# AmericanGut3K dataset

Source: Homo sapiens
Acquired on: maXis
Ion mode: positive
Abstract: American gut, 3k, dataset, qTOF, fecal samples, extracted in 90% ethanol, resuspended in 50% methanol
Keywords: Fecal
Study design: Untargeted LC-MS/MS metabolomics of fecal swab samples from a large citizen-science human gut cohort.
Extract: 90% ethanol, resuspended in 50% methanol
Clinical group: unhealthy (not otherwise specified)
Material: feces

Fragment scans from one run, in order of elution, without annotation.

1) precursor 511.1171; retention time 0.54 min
|MZ|relative abundance|
|-----|-----|
|111.029|83|
|147.994|134|
|227.005|40|
|267.052|999|
|268.057|109|
|269.047|43|

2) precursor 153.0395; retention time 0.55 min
|MZ|relative abundance|
|-----|-----|
|79.000|39|
|98.958|37|
|106.973|29|
|107.951|40|
|110.036|164|
|116.925|29|
|126.013|41|
|127.012|34|
|133.064|39|
|135.005|34|
|135.070|89|
|136.016|119|
|137.016|24|
|139.982|24|
|153.042|999|

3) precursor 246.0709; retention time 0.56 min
|MZ|relative abundance|
|-----|-----|
|88.038|54|
|125.007|102|
|126.012|999|
|127.012|70|
|128.009|31|
|144.021|83|
|198.033|162|
|227.061|89|
|246.073|47|

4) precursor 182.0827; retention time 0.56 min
|MZ|relative abundance|
|-----|-----|
|91.054|37|
|97.970|68|
|113.963|61|
|115.979|35|
|119.049|89|
|123.044|214|
|136.076|999|
|137.078|99|
|141.958|118|
|147.045|97|
|159.972|77|
|165.054|910|
|182.082|467|

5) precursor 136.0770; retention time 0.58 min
|MZ|relative abundance|
|-----|-----|
|78.997|83|
|86.098|50|
|88.101|69|
|91.056|199|
|119.043|119|
|136.077|999|

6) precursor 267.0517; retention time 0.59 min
|MZ|relative abundance|
|-----|-----|
|96.060|65|
|107.868|58|
|111.032|71|
|119.047|97|
|122.072|68|
|130.063|126|
|147.994|71|
|150.014|55|
|155.976|81|
|168.034|78|
|193.036|91|
|207.075|78|
|216.988|142|
|220.886|68|
|248.029|61|
|256.049|87|
|257.918|81|
|267.053|999|

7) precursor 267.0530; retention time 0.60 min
|MZ|relative abundance|
|-----|-----|
|111.025|65|
|137.094|92|
|146.046|68|
|147.991|185|
|148.109|62|
|148.991|96|
|166.984|74|
|180.116|74|
|195.060|80|
|200.128|62|
|219.112|71|
|238.931|108|
|242.878|71|
|245.090|83|
|249.264|55|
|256.045|68|
|256.936|68|
|267.051|999|

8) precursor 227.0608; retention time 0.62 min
|MZ|relative abundance|
|-----|-----|
|99.970|50|
|105.932|52|
|110.038|52|
|135.032|116|
|148.040|48|
|152.057|999|
|153.041|52|
|153.061|54|
|165.070|57|
|173.135|36|
|181.905|35|
|203.124|52|
|227.060|90|

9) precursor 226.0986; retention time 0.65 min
|MZ|relative abundance|
|-----|-----|
|135.027|32|
|152.058|999|
|153.059|43|
|184.963|46|
|195.031|38|

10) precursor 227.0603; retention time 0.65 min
|MZ|relative abundance|
|-----|-----|
|135.030|100|
|152.058|999|
|153.056|49|
|177.081|32|
|183.004|39|
|204.975|35|
|227.058|122|

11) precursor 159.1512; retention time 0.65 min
|MZ|relative abundance|
|-----|-----|
|86.096|261|
|97.062|55|
|104.931|43|
|106.990|70|
|114.972|150|
|116.978|49|
|124.970|49|
|125.004|119|
|128.950|164|
|140.965|84|
|141.957|95|
|142.066|49|
|142.122|284|
|143.127|66|
|146.959|103|
|159.151|999|

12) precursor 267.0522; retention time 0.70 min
|MZ|relative abundance|
|-----|-----|
|87.102|68|
|98.107|65|
|101.059|89|
|111.027|59|
|113.957|54|
|138.971|101|
|147.996|490|
|161.092|77|
|167.020|65|
|189.150|65|
|202.142|125|
|211.113|68|
|216.997|71|
|229.127|101|
|261.930|59|
|264.077|62|
|264.184|80|
|267.053|999|

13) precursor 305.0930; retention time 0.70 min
|MZ|relative abundance|
|-----|-----|
|126.012|505|
|126.057|97|
|128.011|82|
|138.048|82|
|143.996|102|
|148.062|131|
|153.066|105|
|172.917|71|
|173.130|82|
|206.053|71|
|207.055|79|
|227.034|68|
|238.012|102|
|259.061|108|
|286.882|79|
|287.084|355|
|294.915|82|
|305.091|999|

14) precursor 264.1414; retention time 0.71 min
|MZ|relative abundance|
|-----|-----|
|86.089|76|
|115.041|71|
|122.104|74|
|125.020|51|
|130.088|71|
|131.055|117|
|155.983|79|
|158.065|53|
|182.116|147|
|200.128|562|
|201.115|53|
|201.135|112|
|219.144|61|
|227.060|51|
|228.127|114|
|228.240|51|
|246.134|999|
|247.132|163|

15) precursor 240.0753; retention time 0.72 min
|MZ|relative abundance|
|-----|-----|
|89.061|264|
|101.063|75|
|122.024|94|
|123.071|94|
|133.084|104|
|135.028|232|
|140.036|556|
|141.027|104|
|152.059|999|
|166.067|79|
|166.101|79|
|172.930|91|
|180.056|97|
|192.906|85|
|195.081|101|
|210.974|91|
|214.987|85|
|240.079|779|

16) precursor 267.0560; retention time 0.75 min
|MZ|relative abundance|
|-----|-----|
|83.034|64|
|87.096|105|
|111.032|125|
|114.053|55|
|143.066|53|
|147.998|150|
|156.029|58|
|173.136|100|
|174.096|72|
|182.121|64|
|229.136|72|
|248.145|67|
|267.052|999|

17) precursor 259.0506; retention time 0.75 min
|MZ|relative abundance|
|-----|-----|
|90.063|56|
|125.006|151|
|125.910|50|
|126.013|999|
|126.929|45|
|127.016|178|
|128.005|53|
|144.022|295|
|152.992|133|
|156.022|69|
|173.125|61|
|196.968|77|
|230.114|50|
|240.045|42|
|243.054|45|
|249.025|48|
|259.050|369|

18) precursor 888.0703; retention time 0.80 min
|MZ|relative abundance|
|-----|-----|
|152.058|71|
|219.966|68|
|240.907|63|
|267.050|999|
|268.056|103|
|268.968|76|
|269.042|92|
|270.051|145|
|437.422|60|
|565.013|63|
|572.955|66|
|622.019|105|
|626.947|58|
|657.512|84|
|743.317|66|
|757.896|58|
|789.464|97|
|812.888|68|

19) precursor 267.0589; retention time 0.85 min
|MZ|relative abundance|
|-----|-----|
|83.036|170|
|93.074|133|
|97.099|207|
|111.028|629|
|111.079|207|
|127.073|133|
|129.041|163|
|139.116|207|
|147.995|999|
|175.083|185|
|237.043|200|
|246.052|163|
|248.142|178|
|249.064|185|
|251.004|163|
|256.942|222|
|265.111|133|
|265.257|222|

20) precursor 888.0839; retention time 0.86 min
|MZ|relative abundance|
|-----|-----|
|111.030|47|
|147.993|146|
|174.045|47|
|240.063|45|
|249.097|81|
|267.008|67|
|267.050|999|
|267.308|45|
|268.060|243|
|269.055|81|
|307.080|45|
|355.925|61|
|458.503|51|
|508.796|45|
|588.820|65|
|675.936|51|
|689.370|57|
|813.033|63|

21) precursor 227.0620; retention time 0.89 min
|MZ|relative abundance|
|-----|-----|
|75.046|51|
|101.059|33|
|135.029|94|
|152.024|38|
|152.057|999|
|153.040|65|
|153.059|90|
|208.099|74|
|209.131|35|
|213.049|65|

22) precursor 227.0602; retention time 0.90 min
|MZ|relative abundance|
|-----|-----|
|83.050|46|
|101.057|50|
|108.044|57|
|118.984|36|
|126.054|69|
|135.032|103|
|145.929|73|
|152.057|999|
|153.059|184|
|167.043|65|
|183.846|44|
|195.037|153|
|198.005|46|
|199.025|50|
|204.958|67|
|209.133|36|
|210.137|44|
|227.063|111|

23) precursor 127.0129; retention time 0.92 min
|MZ|relative abundance|
|-----|-----|
|83.991|141|
|84.960|999|
|85.026|175|
|99.001|418|
|110.009|186|
|110.979|152|
|127.015|175|

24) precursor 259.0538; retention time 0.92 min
|MZ|relative abundance|
|-----|-----|
|93.071|51|
|125.005|87|
|126.012|999|
|126.067|57|
|127.015|71|
|144.021|75|
|153.069|85|
|156.022|112|
|162.030|63|
|166.090|55|
|166.977|55|
|184.991|51|
|221.990|57|
|222.933|53|
|239.239|55|
|243.109|83|
|257.238|63|
|259.051|853|

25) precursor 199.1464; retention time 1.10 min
|MZ|relative abundance|
|-----|-----|
|100.076|999|
|114.973|107|
|117.939|59|
|125.071|44|
|136.936|55|
|153.946|44|
|158.003|124|
|158.957|67|
|167.093|67|
|174.977|46|
|174.993|40|
|176.960|36|

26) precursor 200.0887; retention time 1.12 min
|MZ|relative abundance|
|-----|-----|
|100.077|999|
|101.081|100|
|114.973|64|
|117.935|84|
|124.969|71|
|126.015|141|
|128.952|167|
|136.947|129|
|145.067|122|
|154.111|84|
|157.994|71|
|158.939|122|
|158.965|106|
|174.024|129|
|176.976|80|
|187.116|106|

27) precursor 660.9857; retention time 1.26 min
|MZ|relative abundance|
|-----|-----|
|272.029|287|
|292.991|262|
|334.084|312|
|341.005|237|
|454.898|200|
|480.737|212|
|489.384|287|
|511.401|325|
|518.898|350|
|567.821|237|
|568.354|262|
|588.747|225|
|592.844|425|
|604.004|262|
|642.013|350|
|660.987|999|

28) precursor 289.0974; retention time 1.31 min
|MZ|relative abundance|
|-----|-----|
|116.026|88|
|118.083|53|
|126.012|587|
|142.083|68|
|142.138|78|
|164.069|55|
|210.953|55|
|210.978|105|
|211.060|83|
|213.045|73|
|220.930|70|
|242.058|424|
|259.010|63|
|271.086|168|
|271.222|128|
|276.915|73|
|287.117|68|
|289.097|999|

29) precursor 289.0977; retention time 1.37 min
|MZ|relative abundance|
|-----|-----|
|90.977|67|
|125.005|59|
|126.012|401|
|127.019|156|
|132.067|65|
|144.023|175|
|174.971|78|
|175.054|86|
|183.030|62|
|202.026|83|
|224.898|62|
|242.054|253|
|244.060|62|
|248.014|102|
|248.899|59|
|271.091|369|
|286.120|86|
|289.098|999|

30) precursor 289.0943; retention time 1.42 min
|MZ|relative abundance|
|-----|-----|
|113.022|110|
|126.012|707|
|139.008|71|
|144.020|47|
|150.014|56|
|155.016|52|
|156.024|56|
|167.914|47|
|173.919|54|
|184.020|75|
|220.962|59|
|242.064|228|
|257.903|56|
|262.721|66|
|271.090|266|
|272.093|89|
|272.124|49|
|289.097|999|
